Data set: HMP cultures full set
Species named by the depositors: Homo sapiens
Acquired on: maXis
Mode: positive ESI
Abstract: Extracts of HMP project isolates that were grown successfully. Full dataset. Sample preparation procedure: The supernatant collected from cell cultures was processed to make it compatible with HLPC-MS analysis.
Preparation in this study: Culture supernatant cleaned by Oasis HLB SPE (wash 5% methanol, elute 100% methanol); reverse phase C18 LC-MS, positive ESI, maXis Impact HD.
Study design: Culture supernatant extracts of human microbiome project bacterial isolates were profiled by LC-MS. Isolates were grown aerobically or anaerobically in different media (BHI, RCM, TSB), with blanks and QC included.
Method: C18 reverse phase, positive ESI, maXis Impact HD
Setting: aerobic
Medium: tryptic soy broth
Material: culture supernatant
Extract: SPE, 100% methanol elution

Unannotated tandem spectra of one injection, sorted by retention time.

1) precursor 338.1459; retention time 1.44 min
84.0370   100%
86.0896   7%
102.0485   88%
110.0643   7%
116.0658   15%
130.0461   82%
139.0828   8%
148.0568   98%
157.0933   27%
167.0780   12%
181.0577   22%
185.0894   24%
199.0680   42%
207.1033   8%
217.0800   40%
227.0661   23%
233.1109   9%
235.0910   16%
242.1182   6%
245.0761   78%
246.0775   10%
296.1249   6%
298.1414   19%
311.1303   13%
314.1359   10%
320.1341   8%
326.1333   14%
332.1449   12%

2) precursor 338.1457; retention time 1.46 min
84.0372   70%
86.0898   9%
102.0486   77%
116.0673   9%
130.0452   43%
139.0842   7%
148.0568   100%
149.0601   7%
157.0938   25%
167.0787   14%
181.0585   12%
185.0892   22%
199.0687   27%
207.1011   10%
217.0822   30%
227.0643   21%
233.1089   6%
235.0918   17%
242.1168   6%
245.0759   66%
246.0775   7%
298.1387   13%
311.1292   9%
314.1376   7%
316.1517   7%
320.1363   8%
326.1355   11%
332.1462   8%

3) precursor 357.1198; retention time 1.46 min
84.0372   34%
85.0388   16%
86.0889   79%
102.0480   22%
110.0654   27%
116.0642   18%
127.0820   40%
129.0979   10%
130.0469   16%
133.0584   55%
134.0562   10%
156.0735   28%
175.0903   21%
176.0252   10%
183.1133   15%
198.1309   10%
199.1802   41%
226.1158   15%
259.1341   11%
284.0913   15%
285.0911   9%
293.0980   14%
325.1066   19%
339.1114   13%
340.1210   15%
348.1136   100%
349.1106   12%
357.1185   41%

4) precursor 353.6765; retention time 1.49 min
82.0574   7%
84.0737   38%
86.0895   34%
102.0480   20%
104.0477   27%
120.0744   29%
127.0819   100%
128.0863   10%
129.0983   19%
130.0808   30%
147.1085   48%
175.0883   88%
176.0982   6%
177.0856   9%
181.0604   6%
188.0697   11%
199.0701   11%
201.1210   11%
203.0851   21%
217.0797   6%
235.1076   35%
245.0734   9%
260.1957   50%
261.2007   10%
263.1044   9%
294.1617   7%
318.1575   11%
329.6725   6%

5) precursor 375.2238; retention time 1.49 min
84.0371   23%
84.0718   12%
86.0889   100%
87.0945   9%
102.0485   13%
120.0607   56%
125.0651   10%
129.0997   36%
147.0771   11%
153.0617   10%
157.0936   19%
171.0705   12%
171.1112   31%
173.1263   12%
187.1051   9%
189.1198   12%
199.0691   12%
205.1149   26%
225.1551   9%
233.1290   20%
242.1821   11%
261.1207   11%
262.1346   17%
270.1830   33%
271.1856   17%
312.1910   12%
328.1076   12%
375.2205   14%

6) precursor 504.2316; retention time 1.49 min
84.0375   33%
86.0889   23%
102.0489   21%
110.0658   10%
129.0972   12%
130.0460   15%
132.0987   14%
133.0564   45%
134.0652   11%
136.0367   11%
180.0759   11%
197.1320   11%
216.0949   17%
227.0586   11%
234.1080   18%
243.1297   51%
244.0910   100%
244.1335   14%
245.0924   20%
246.0909   10%
261.1432   44%
274.1396   14%
344.1803   25%
373.1369   46%
487.1949   14%
501.2674   10%
502.2931   12%
504.2311   15%

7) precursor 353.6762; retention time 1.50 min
82.0584   5%
84.0384   6%
84.0742   14%
86.0893   22%
104.0462   24%
120.0756   22%
127.0816   96%
128.0836   5%
129.0968   18%
130.0641   5%
130.0815   17%
147.1089   43%
155.0786   5%
175.0870   100%
176.0904   10%
177.0856   6%
199.0728   5%
201.1213   8%
203.0824   16%
217.0769   5%
235.1057   27%
245.0763   14%
260.1966   65%
261.1989   9%
263.0989   8%
318.1593   13%
329.6731   6%
353.6741   5%

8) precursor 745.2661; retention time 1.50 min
86.0892   18%
142.0481   22%
171.0735   71%
173.1248   32%
199.0682   71%
241.0841   17%
282.1064   19%
297.0493   18%
300.1157   18%
310.1020   25%
328.1144   90%
329.1165   17%
369.1381   17%
397.1364   52%
415.1466   40%
426.0912   72%
495.1135   34%
510.2224   29%
513.1246   42%
528.2303   50%
580.2007   21%
608.1946   100%
609.1957   28%
626.2086   55%
627.2104   24%
647.2874   95%
648.2900   20%
745.2695   74%

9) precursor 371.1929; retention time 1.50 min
84.0381   27%
84.0728   4%
85.0414   3%
86.0890   34%
87.0938   5%
101.0638   14%
102.0484   24%
110.0664   5%
120.0611   18%
129.0603   9%
129.0940   3%
130.0456   47%
131.0494   4%
136.0722   5%
147.0721   100%
148.0681   5%
171.0733   6%
175.1182   4%
197.1277   38%
198.1314   4%
209.1230   4%
215.1355   4%
225.1207   6%
249.0984   4%
260.1635   5%
319.1666   5%
328.1102   6%
371.1930   3%

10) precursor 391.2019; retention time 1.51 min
86.0895   100%
87.0921   14%
102.0479   7%
112.1061   8%
120.0761   39%
129.0981   30%
130.0466   10%
147.0718   17%
157.0947   10%
215.1373   9%
217.1348   15%
219.1481   14%
229.1554   14%
230.1329   15%
231.1414   9%
233.1479   35%
244.1281   85%
245.1264   15%
249.1711   7%
277.1687   8%
295.1234   14%
307.1644   20%
312.1216   10%
334.1165   8%
343.1205   76%
355.1874   35%
373.1990   21%
391.2014   55%

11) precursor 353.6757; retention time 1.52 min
84.0377   5%
84.0736   18%
86.0898   23%
102.0490   9%
104.0472   28%
120.0747   23%
127.0821   86%
128.0845   9%
129.0972   21%
130.0833   16%
147.1091   36%
175.0869   100%
176.0918   9%
177.0771   5%
181.0589   5%
188.0710   6%
201.1219   7%
203.0818   22%
227.0637   5%
235.1055   25%
236.1091   5%
245.0744   14%
260.1953   52%
261.0930   6%
261.2014   7%
263.1019   8%
294.1569   7%
318.1577   12%

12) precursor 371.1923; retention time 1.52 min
84.0358   14%
84.0736   17%
86.0883   35%
101.0677   8%
102.0474   5%
110.0673   6%
111.0741   4%
120.0588   22%
126.0495   6%
129.0993   6%
130.0461   30%
147.0722   100%
148.0795   5%
156.0784   5%
157.0903   5%
186.1210   11%
197.1237   30%
198.1245   5%
199.0733   5%
204.1465   6%
211.1415   4%
215.1353   6%
225.1185   6%
226.1014   7%
264.1467   5%
297.0516   5%
328.1112   5%
371.1899   4%
